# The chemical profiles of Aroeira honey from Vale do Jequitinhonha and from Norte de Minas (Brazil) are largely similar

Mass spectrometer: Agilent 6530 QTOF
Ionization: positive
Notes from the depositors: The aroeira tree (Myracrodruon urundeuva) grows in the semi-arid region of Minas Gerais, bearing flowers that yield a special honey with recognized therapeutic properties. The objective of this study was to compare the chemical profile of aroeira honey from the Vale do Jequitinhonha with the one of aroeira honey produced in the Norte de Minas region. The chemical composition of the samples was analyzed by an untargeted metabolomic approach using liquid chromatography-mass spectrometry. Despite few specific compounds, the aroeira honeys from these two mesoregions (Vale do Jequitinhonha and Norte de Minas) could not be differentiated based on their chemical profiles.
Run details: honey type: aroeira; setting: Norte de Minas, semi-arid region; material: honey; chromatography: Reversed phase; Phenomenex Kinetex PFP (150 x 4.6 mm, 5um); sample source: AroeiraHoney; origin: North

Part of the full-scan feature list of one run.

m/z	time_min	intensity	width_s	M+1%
251.022	10.63	6.4e3	4	-
121.064	10.64	6.1e4	4	9
149.059	10.64	1.5e4	4	15
465.231	10.64	7.8e3	4	24
209.115	10.69	9.3e3	5	-
106.065	10.69	6.6e3	6	-
314.129	10.71	8.9e3	5	-
569.314	10.71	6.2e3	5	36
189.022	10.72	1.1e4	4	14
241.045	10.72	8.7e3	6	-
235.028	10.72	8.2e3	5	14
137.060	10.72	6.9e3	5	-
431.102	10.72	5.6e3	3	-
207.033	10.72	5.0e3	4	-
133.064	10.72	4.5e3	5	-
317.158	10.73	7.5e3	8	-
130.065	10.76	1.2e4	4	12
283.108	10.76	6.3e3	5	-
121.051	10.79	5.3e3	3	-
223.133	10.84	1.6e4	4	19
245.115	10.84	7.1e3	4	18
205.122	10.84	5.0e3	4	21
405.173	10.86	8.0e3	4	23
243.120	10.86	6.9e3	12	-
455.181	10.90	7.4e3	5	32
121.051	10.91	6.7e3	29	-
509.257	10.92	7.1e3	4	22
355.173	10.92	5.5e3	5	-
385.146	10.95	9.4e3	9	16
303.120	10.97	5.4e4	4	18
123.080	10.97	1.4e4	5	13
165.091	10.97	8.8e3	4	13
263.127	10.97	5.7e3	4	20
319.086	10.98	5.3e3	4	18
245.091	11.07	1.1e4	5	14
487.215	11.07	4.2e4	4	26
397.138	11.09	4.6e3	4	30
385.147	11.11	9.7e3	7	23
369.144	11.12	7.5e3	4	24
185.114	11.13	1.3e4	7	11
273.167	11.17	1.0e4	10	18
353.157	11.18	3.2e4	6	20
369.132	11.18	7.7e3	4	-
683.325	11.18	6.9e3	3	38
449.198	11.18	5.2e3	5	28
293.129	11.18	7.5e3	5	24
362.217	11.18	4.6e3	5	23
553.283	11.18	4.5e3	4	34
387.164	11.20	4.7e3	4	-
387.162	11.21	5.1e3	6	-
501.187	11.22	9.4e3	5	34
231.149	11.26	4.5e3	4	-
107.073	11.33	7.4e3	84	-
355.173	11.34	4.7e4	5	18
455.181	11.37	7.7e3	5	32
371.164	11.39	8.4e3	7	27
205.016	11.40	6.1e4	5	10
246.043	11.40	6.7e3	4	19
121.063	11.41	1.5e5	4	10
371.079	11.41	7.5e4	4	20
355.102	11.41	2.3e4	4	37
251.021	11.41	1.7e4	5	-
230.065	11.41	1.5e4	4	26
393.061	11.41	1.1e4	4	18
235.044	11.41	6.8e3	5	27
262.015	11.41	6.4e3	5	20
537.142	11.41	6.1e3	3	-
387.160	11.41	5.6e3	6	-
387.051	11.41	4.7e3	3	21
375.145	11.42	8.6e3	4	22
193.119	11.42	8.5e3	4	20
211.033	11.42	7.8e3	5	11
265.096	11.45	6.8e3	4	17
493.225	11.45	4.9e3	4	25
218.210	11.47	6.0e3	5	-
118.064	11.49	2.0e5	4	9
146.058	11.49	8.6e4	4	11
117.056	11.49	1.5e4	5	-
281.173	11.51	1.5e4	5	20
268.131	11.55	4.5e3	4	-
314.137	11.56	1.1e4	4	-
227.057	11.57	4.8e4	6	11
211.090	11.57	2.4e4	5	-
233.075	11.57	2.0e4	4	13
125.095	11.57	1.7e4	5	9
603.267	11.57	4.4e3	3	28
415.163	11.58	4.5e4	4	23
399.185	11.58	2.8e4	4	32
139.005	11.58	1.2e4	5	-
209.047	11.58	1.1e4	5	16
243.030	11.58	9.0e3	5	-
437.145	11.58	7.7e3	4	26
421.169	11.58	5.7e3	5	26
225.020	11.58	5.6e3	6	-
625.247	11.58	5.2e3	4	34
193.069	11.59	5.1e3	5	23
211.063	11.67	7.6e3	5	-
109.100	11.67	5.4e3	7	-
301.140	11.70	5.4e4	26	18
106.064	11.70	8.1e3	4	-
149.022	11.71	5.0e4	26	10
130.121	11.71	1.7e4	5	9
277.133	11.72	6.1e3	4	20
122.096	11.74	2.8e4	139	-
922.010	11.77	1.9e4	26	-
293.127	11.77	8.5e3	4	22
121.050	11.78	6.6e3	27	11
153.053	11.78	7.6e3	5	13
393.114	11.78	5.2e3	5	-
237.006	11.78	5.1e3	5	-
413.265	11.79	1.0e4	31	28
469.153	11.79	4.8e3	4	29
234.061	11.79	4.6e3	5	-
191.000	11.80	7.0e4	4	9
135.042	11.80	5.1e4	5	9
343.048	11.80	2.6e4	4	18
109.063	11.80	1.4e4	7	13
216.049	11.80	1.1e4	3	25
327.071	11.80	1.1e4	4	28
247.999	11.80	7.0e3	4	19
250.038	11.80	5.7e3	4	-
495.095	11.80	4.8e3	4	20
283.084	11.82	5.7e3	4	-
267.119	11.83	2.3e4	4	17
321.122	11.83	4.5e3	5	-
137.058	11.86	6.1e3	5	14
345.151	11.87	1.5e4	5	15
375.198	11.95	8.4e3	10	25
347.118	11.96	8.6e3	36	-
315.150	11.96	5.1e3	6	26
309.130	11.96	5.0e3	4	-
323.138	11.98	4.4e4	4	23
178.085	11.98	8.8e3	4	-
277.132	11.98	7.7e3	4	27
132.079	11.98	6.5e3	4	-
305.127	11.98	4.7e3	5	24
334.105	11.99	1.6e4	53	-
335.136	12.00	6.2e3	6	24
107.072	12.01	7.4e3	27	-
335.103	12.01	4.8e3	44	-
333.103	12.02	7.7e4	52	-
347.083	12.02	7.5e3	46	-
351.094	12.02	7.2e3	42	-
135.042	12.02	7.0e3	4	-
367.064	12.02	4.6e3	32	-
367.162	12.02	4.4e3	5	28
377.109	12.03	6.5e3	3	30
141.958	12.06	3.2e4	4	-
211.093	12.06	8.5e3	7	12
143.959	12.06	4.9e3	4	-
185.115	12.08	4.6e3	6	-
308.089	12.10	3.1e4	5	17
125.986	12.10	2.1e4	6	4
267.062	12.10	2.1e4	5	22
110.008	12.11	1.2e4	6	-
203.052	12.11	1.2e4	7	-
355.128	12.11	5.7e3	7	-
126.971	12.13	5.9e3	3	-
128.950	12.14	9.4e3	2	-
